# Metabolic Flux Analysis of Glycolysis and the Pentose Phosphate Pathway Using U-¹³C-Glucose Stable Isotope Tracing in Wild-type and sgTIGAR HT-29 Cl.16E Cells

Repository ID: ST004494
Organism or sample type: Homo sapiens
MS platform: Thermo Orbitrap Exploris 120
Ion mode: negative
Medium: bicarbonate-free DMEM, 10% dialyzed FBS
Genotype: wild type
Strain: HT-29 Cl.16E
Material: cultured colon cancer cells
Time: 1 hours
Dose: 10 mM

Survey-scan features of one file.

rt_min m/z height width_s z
3.63 266.0895 1.8e5 11 -
3.63 277.0737 1.8e5 3 -
3.63 158.8467 1.8e5 6 -
3.63 478.6190 1.7e5 1 -
3.63 182.9300 1.9e6 2 -
3.63 166.8365 1.2e6 4 -
3.63 130.0874 1.1e6 4 1
3.63 168.8320 9.4e5 4 -
3.63 153.8686 7.9e5 2 -
3.63 116.9286 7.7e5 5 -
3.63 201.0255 7.5e5 2 -
3.63 284.7749 6.5e5 2 -
3.63 108.9020 6.2e5 2 -
3.63 232.9247 5.4e5 2 -
3.63 367.0272 5.3e5 3 -
3.63 286.7720 5.3e5 2 -
3.63 257.8192 4.7e5 1 -
3.63 152.8837 4.6e5 3 -
3.63 150.8867 4.1e5 3 -
3.63 219.8454 4.1e5 1 -
3.63 255.8221 3.8e5 2 -
3.63 169.8315 3.1e5 2 -
3.63 239.0772 3.0e5 4 -
3.63 200.8061 3.0e5 3 -
3.63 278.9813 3.0e5 2 -
3.63 221.8424 3.0e5 3 -
3.63 195.9059 2.7e5 2 -
3.63 552.5515 2.3e5 1 -
3.63 476.6219 1.9e5 2 -
3.63 610.5100 1.7e5 2 -
3.64 141.0169 1.3e6 2 -
3.64 116.0717 7.8e5 4 -
3.64 282.7778 3.9e5 2 -
3.64 178.8588 3.7e5 5 -
3.64 624.4871 3.4e5 1 -
3.64 492.5959 2.9e5 2 -
3.64 114.9196 2.8e5 8 -
3.64 224.8192 2.8e5 2 -
3.64 626.4839 2.5e5 1 -
3.64 640.4609 2.4e5 2 -
3.64 550.5547 2.2e5 2 -
3.64 342.9125 2.2e5 2 -
3.64 564.5311 2.1e5 1 -
3.64 608.5131 1.8e5 2 -
3.64 494.5928 1.8e5 2 -
3.64 114.0561 1.6e6 12 -
3.64 84.9512 9.6e5 4 -
3.64 173.0567 5.2e5 2 -
3.64 300.7489 4.6e5 2 -
3.64 226.8163 3.9e5 2 -
3.64 302.7459 3.8e5 2 -
3.64 298.7518 3.1e5 2 -
3.64 98.9491 2.8e5 5 -
3.64 172.8301 2.7e5 2 -
3.64 566.5284 2.5e5 1 -
3.64 243.0623 2.5e5 7 -
3.64 348.9327 2.4e5 2 -
3.64 111.0200 2.3e5 13 -
3.64 908.2375 2.0e5 1 -
3.64 508.5698 1.9e5 2 -
3.64 568.5253 1.9e5 1 -
3.64 644.4554 1.9e5 1 -
3.64 345.9330 1.8e5 3 -
3.64 582.5025 1.7e5 2 -
3.65 132.9002 9.4e5 4 -
3.65 203.0674 5.9e5 2 -
3.65 229.1346 5.5e5 3 -
3.65 159.0411 4.8e5 1 -
3.65 170.8333 4.5e5 3 -
3.65 656.4351 2.5e5 1 -
3.65 253.2173 2.5e5 5 -
3.65 201.8020 2.5e5 4 -
3.65 584.4995 2.4e5 1 -
3.65 203.0822 2.4e5 11 -
3.65 658.4322 2.3e5 1 -
3.65 642.4579 2.2e5 2 -
3.65 138.8901 2.2e5 2 -
3.65 240.7931 2.2e5 2 -
3.65 524.5435 2.1e5 2 -
3.65 234.8023 2.0e5 5 -
3.65 940.1858 1.9e5 1 -
3.65 906.2398 1.9e5 1 -
3.65 195.8108 1.5e6 2 -
3.65 108.9020 1.2e6 1 -
3.65 153.8686 9.6e5 1 -
3.65 164.0717 8.2e5 6 1
3.65 119.9470 7.0e5 2 -
3.65 118.0510 6.8e5 7 -
3.65 155.8656 6.4e5 2 -
3.65 283.2643 4.8e5 8 -
3.65 316.7228 3.6e5 2 -
3.65 242.7902 3.5e5 2 -
3.65 318.7200 2.5e5 2 -
3.65 168.8362 2.5e5 2 -
3.65 121.9441 2.4e5 2 -
3.65 314.7257 2.4e5 2 -
3.65 674.4061 2.0e5 1 -
3.65 189.8614 2.0e5 1 -
3.65 256.7670 1.9e5 2 -
3.65 526.5411 1.9e5 2 -
3.65 147.0452 1.9e5 5 -
3.65 144.8664 1.9e5 3 -
3.65 244.7873 1.8e5 1 -
3.65 660.4293 1.7e5 1 -
3.65 255.2330 7.9e5 33 -
3.65 110.8990 7.5e5 3 -
3.65 134.0473 4.7e5 6 -
3.65 116.9724 4.5e5 1 -
3.65 281.2486 3.9e5 12 -
3.65 258.7641 2.2e5 2 -
3.65 146.9660 2.2e5 2 -
3.65 332.6968 1.9e5 2 -
3.66 378.1492 1.6e6 1 -
3.66 108.9020 1.2e6 2 -
3.66 132.9464 1.1e6 1 -
3.66 75.0088 9.7e5 6 -
3.66 366.1089 7.7e5 1 -
3.66 85.0043 6.3e5 8 -
3.66 378.1421 5.2e5 1 -
3.66 217.0030 5.0e5 9 -
3.66 372.1221 3.7e5 1 -
3.66 83.0251 3.0e5 2 -
3.67 185.0762 1.9e6 5 -
3.67 179.0561 1.7e6 3 1
3.67 201.0255 1.2e6 9 -
3.67 116.9725 6.5e5 2 -
3.67 389.0852 5.8e5 1 -
3.67 317.1177 5.7e5 1 -
3.67 311.0976 5.5e5 1 -
3.67 313.1044 4.3e5 1 -
3.67 87.0087 3.1e5 11 -
3.67 307.0841 2.7e5 1 -
3.67 269.0794 2.6e5 3 -
3.67 76.0395 2.0e5 1 -
3.67 160.0615 1.9e5 2 -
3.67 253.0929 9.2e5 2 1
3.67 119.0350 6.8e5 8 -
3.67 167.0656 5.5e5 1 -
3.67 118.9695 2.3e5 3 -
3.68 113.0244 1.1e6 5 1
3.68 158.9890 8.4e5 1 -
3.68 101.0244 7.7e5 8 1
3.68 85.0295 7.3e5 7 -
3.68 157.9942 3.8e5 1 -
3.68 71.0139 1.3e6 3 1
3.69 410.9031 2.5e5 3 -
3.69 312.9265 2.8e5 9 -
3.69 142.0203 2.4e5 4 -
3.69 304.8560 2.4e5 6 -
3.69 662.7665 1.9e5 14 -
3.69 508.8796 1.8e5 3 -
3.70 156.9123 3.4e5 9 -
3.70 762.7412 2.2e5 5 -
3.70 89.0429 1.1e6 5 -
3.70 116.9725 4.1e5 4 -
3.70 100.0306 2.3e5 5 -
3.71 105.0378 1.1e6 5 -
3.71 123.0484 9.8e5 7 -
3.71 136.0518 3.1e5 8 -
3.71 143.0350 2.2e5 5 -
3.71 860.7182 1.9e5 3 -
3.71 131.0350 2.4e5 18 -
3.71 87.0273 2.1e5 8 -
3.72 167.0657 6.8e5 7 -
3.72 179.0561 1.4e6 4 -
3.72 134.9434 1.2e6 5 -
3.72 90.0188 2.8e5 8 -
3.73 818.7856 7.2e5 5 1
3.73 161.0455 4.3e5 9 -
3.73 149.0551 3.9e5 8 -
3.73 232.9207 2.7e5 5 -
3.73 1014.7385 2.1e5 5 -
3.73 844.8279 1.9e6 4 -
3.73 524.8544 1.0e6 5 -
3.73 526.8519 6.5e5 5 1
3.73 158.9950 5.7e5 9 -
3.73 332.8958 2.6e5 4 -
3.73 436.9062 2.0e5 1 -
3.73 1042.7807 1.8e5 3 -
3.74 624.8289 8.1e5 5 1
3.74 722.8060 7.6e5 5 1
3.74 230.9234 7.2e5 5 -
3.74 552.8943 5.4e5 4 -
3.74 1016.7369 2.9e5 4 -
3.74 822.7810 2.9e5 4 -
3.74 82.7619 2.3e5 2 -
3.74 651.8755 1.9e5 3 1
3.74 920.7585 1.8e5 4 -
3.74 956.6970 1.8e5 5 -
3.74 940.8065 1.4e6 4 1
3.74 1038.7834 5.8e5 3 1
3.74 356.9410 5.5e5 4 -
3.74 916.7620 3.9e5 5 1
3.74 142.9752 3.1e5 7 -
3.74 622.8314 1.1e6 5 -
3.74 846.8262 5.3e5 4 -
3.74 71.8755 5.1e5 4 -
3.74 845.8311 4.1e5 3 -
3.74 88.0404 3.7e5 2 -
3.74 944.8036 3.4e5 3 1
